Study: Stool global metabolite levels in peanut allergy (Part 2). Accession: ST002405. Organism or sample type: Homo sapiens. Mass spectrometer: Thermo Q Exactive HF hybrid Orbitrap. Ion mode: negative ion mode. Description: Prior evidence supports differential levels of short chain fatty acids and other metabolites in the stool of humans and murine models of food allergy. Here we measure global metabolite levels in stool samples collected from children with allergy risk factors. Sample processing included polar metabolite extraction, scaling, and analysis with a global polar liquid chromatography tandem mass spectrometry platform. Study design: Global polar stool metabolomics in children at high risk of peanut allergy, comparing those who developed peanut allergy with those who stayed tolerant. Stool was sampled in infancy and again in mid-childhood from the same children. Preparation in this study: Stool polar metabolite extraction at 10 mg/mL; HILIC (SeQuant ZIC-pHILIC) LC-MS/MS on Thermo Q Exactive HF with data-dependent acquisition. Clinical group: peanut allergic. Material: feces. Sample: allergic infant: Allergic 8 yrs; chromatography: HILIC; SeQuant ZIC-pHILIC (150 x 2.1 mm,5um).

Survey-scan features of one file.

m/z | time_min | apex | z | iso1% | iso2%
95.9793 | 12.16 | 7.5e4 | - | - | -
165.0401 | 12.16 | 6.4e4 | - | - | -
126.0166 | 12.16 | 5.3e4 | - | - | -
264.0510 | 12.16 | 5.1e4 | - | - | -
225.0612 | 12.16 | 4.7e4 | - | - | -
161.0813 | 12.16 | 4.3e4 | - | - | -
211.0244 | 12.18 | 2.3e5 | 1 | 10 | -
248.0231 | 12.18 | 5.4e4 | - | - | -
236.0774 | 12.18 | 5.0e4 | - | - | -
454.1683 | 12.18 | 4.5e4 | - | - | -
76.9690 | 12.18 | 4.4e4 | - | - | -
93.0336 | 12.20 | 2.2e5 | - | - | -
321.1302 | 12.20 | 1.6e5 | - | - | -
71.0127 | 12.20 | 1.2e5 | - | - | -
111.0190 | 12.20 | 1.1e5 | - | - | -
108.0415 | 12.20 | 9.4e4 | - | - | -
112.0395 | 12.20 | 7.2e4 | - | - | -
559.1984 | 12.20 | 6.0e4 | - | - | -
276.0720 | 12.20 | 5.0e4 | - | - | -
96.9764 | 12.20 | 4.8e4 | - | - | -
134.9604 | 12.20 | 4.4e4 | - | - | -
259.0129 | 12.22 | 2.1e5 | 1 | 5 | -
258.0615 | 12.22 | 1.2e5 | - | - | -
446.1509 | 12.22 | 1.1e5 | - | - | -
393.0847 | 12.22 | 1.1e5 | - | - | -
104.0149 | 12.22 | 7.3e4 | - | - | -
304.0674 | 12.22 | 7.0e4 | - | - | -
374.0940 | 12.22 | 4.9e4 | - | - | -
165.0551 | 12.22 | 4.6e4 | - | - | -
234.0254 | 12.22 | 4.4e4 | - | - | -
101.0599 | 12.24 | 1.1e5 | - | - | -
87.0078 | 12.24 | 7.9e4 | - | - | -
237.0840 | 12.24 | 6.5e4 | - | - | -
91.0390 | 12.24 | 5.3e4 | - | - | -
307.1255 | 12.24 | 5.2e4 | - | - | -
151.0393 | 12.24 | 4.5e4 | - | - | -
104.0538 | 12.24 | 4.4e4 | - | - | -
260.0234 | 12.27 | 1.8e5 | - | - | -
96.9686 | 12.27 | 1.3e5 | - | - | -
595.1730 | 12.27 | 9.5e4 | - | - | -
